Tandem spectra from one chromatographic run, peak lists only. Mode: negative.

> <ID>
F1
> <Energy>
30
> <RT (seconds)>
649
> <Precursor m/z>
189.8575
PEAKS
61.9870: 162;
143.8642: 999;
161.8750: 482;
189.8575: 129
$$$$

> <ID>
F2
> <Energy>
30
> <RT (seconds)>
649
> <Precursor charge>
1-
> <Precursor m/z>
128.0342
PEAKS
51.5074: 22;
61.6239: 20;
63.0719: 20;
66.1279: 24;
69.3592: 24;
72.7216: 19;
84.8364: 20;
95.8401: 19;
128.0342: 999
$$$$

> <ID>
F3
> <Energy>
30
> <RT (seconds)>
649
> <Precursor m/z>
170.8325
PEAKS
61.9871: 85;
124.8901: 999;
126.8799: 93;
142.9653: 37;
170.8324: 698
$$$$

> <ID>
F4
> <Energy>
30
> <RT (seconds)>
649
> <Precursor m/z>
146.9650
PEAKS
61.9870: 999
$$$$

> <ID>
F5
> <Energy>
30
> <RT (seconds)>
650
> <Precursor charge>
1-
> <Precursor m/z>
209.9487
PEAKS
61.9870: 999;
209.9487: 763
$$$$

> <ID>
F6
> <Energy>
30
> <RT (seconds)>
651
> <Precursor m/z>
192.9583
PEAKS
61.9871: 999;
148.9684: 54;
164.9633: 863;
192.9585: 147
$$$$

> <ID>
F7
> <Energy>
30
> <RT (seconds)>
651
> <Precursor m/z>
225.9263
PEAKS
61.9871: 999;
225.9265: 679
$$$$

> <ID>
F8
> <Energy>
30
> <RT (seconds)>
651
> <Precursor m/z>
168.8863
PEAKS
61.9871: 89;
122.8931: 999
$$$$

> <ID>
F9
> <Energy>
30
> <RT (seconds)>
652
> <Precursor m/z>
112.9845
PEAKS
54.3617: 909;
60.2590: 846;
62.6844: 938;
65.6459: 999;
68.1411: 850
$$$$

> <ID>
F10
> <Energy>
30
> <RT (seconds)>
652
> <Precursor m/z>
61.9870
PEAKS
61.9870: 999
$$$$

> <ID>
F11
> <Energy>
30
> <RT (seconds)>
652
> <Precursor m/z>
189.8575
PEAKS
61.9870: 162;
143.8642: 999;
161.8749: 477;
189.8576: 154
$$$$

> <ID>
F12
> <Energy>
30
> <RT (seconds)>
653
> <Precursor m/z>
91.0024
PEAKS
55.3564: 761;
61.2515: 816;
73.2472: 910;
84.3148: 999;
84.5318: 788
$$$$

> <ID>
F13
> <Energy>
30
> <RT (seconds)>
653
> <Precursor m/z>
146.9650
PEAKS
61.9871: 999;
102.9477: 33
$$$$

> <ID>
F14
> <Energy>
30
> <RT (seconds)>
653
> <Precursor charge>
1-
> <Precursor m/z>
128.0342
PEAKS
60.6225: 27;
71.7343: 23;
75.8252: 25;
76.4050: 24;
85.2583: 24;
100.9408: 24;
128.0343: 999
$$$$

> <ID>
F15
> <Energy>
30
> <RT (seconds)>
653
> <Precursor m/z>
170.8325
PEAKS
61.9871: 92;
124.8901: 999;
126.8803: 69;
170.8325: 528
$$$$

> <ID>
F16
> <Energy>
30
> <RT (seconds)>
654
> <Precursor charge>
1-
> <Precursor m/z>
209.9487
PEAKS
61.9870: 999;
209.9488: 664
$$$$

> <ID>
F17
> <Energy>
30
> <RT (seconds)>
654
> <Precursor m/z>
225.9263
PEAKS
61.9871: 999;
225.9265: 576
$$$$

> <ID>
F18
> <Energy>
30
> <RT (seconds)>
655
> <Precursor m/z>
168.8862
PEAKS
61.9871: 100;
122.8931: 999
$$$$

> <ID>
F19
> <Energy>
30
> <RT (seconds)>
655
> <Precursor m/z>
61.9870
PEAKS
61.9870: 999
$$$$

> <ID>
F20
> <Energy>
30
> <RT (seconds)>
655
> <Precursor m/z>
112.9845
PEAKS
50.1948: 708;
57.3069: 810;
58.8131: 862;
68.9943: 818;
71.6917: 792;
94.0010: 933;
95.5969: 999
$$$$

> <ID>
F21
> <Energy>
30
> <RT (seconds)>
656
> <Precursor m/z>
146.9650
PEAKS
61.9870: 999
$$$$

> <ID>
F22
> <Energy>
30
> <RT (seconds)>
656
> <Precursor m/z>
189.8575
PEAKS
61.9870: 152;
143.8642: 999;
161.8749: 480;
189.8575: 168
$$$$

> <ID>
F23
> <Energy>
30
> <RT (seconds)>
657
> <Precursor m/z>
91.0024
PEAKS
69.9376: 881;
72.7364: 895;
77.2874: 909;
82.8373: 999;
84.7109: 862
$$$$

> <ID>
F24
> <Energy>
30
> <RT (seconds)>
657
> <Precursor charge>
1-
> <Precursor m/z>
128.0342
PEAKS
51.4504: 21;
67.4177: 26;
121.5010: 25;
128.0343: 999
$$$$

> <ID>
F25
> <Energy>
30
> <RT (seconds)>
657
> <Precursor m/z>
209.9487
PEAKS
61.9870: 999;
209.9488: 731
$$$$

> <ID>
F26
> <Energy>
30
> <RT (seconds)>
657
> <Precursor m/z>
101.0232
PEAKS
59.0124: 366;
73.0280: 999;
95.0389: 240;
101.0233: 446
$$$$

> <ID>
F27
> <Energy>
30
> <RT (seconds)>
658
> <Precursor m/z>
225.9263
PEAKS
61.9870: 999;
225.9265: 621
$$$$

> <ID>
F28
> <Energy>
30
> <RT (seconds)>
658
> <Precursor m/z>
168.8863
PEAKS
61.9871: 94;
122.8931: 999
$$$$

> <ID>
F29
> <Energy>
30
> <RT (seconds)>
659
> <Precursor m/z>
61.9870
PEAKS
61.9870: 999
$$$$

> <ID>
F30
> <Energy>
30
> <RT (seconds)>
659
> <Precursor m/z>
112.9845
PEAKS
61.9505: 799;
68.9944: 999;
69.1561: 717;
75.3250: 716;
92.8945: 699;
98.1992: 729
$$$$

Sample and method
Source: Arabidopsis thaliana
Acquired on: Thermo Q Exactive HF hybrid Orbitrap
Sample: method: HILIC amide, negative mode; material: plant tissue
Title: Arabidopsis Nit1 knockout metabolomics
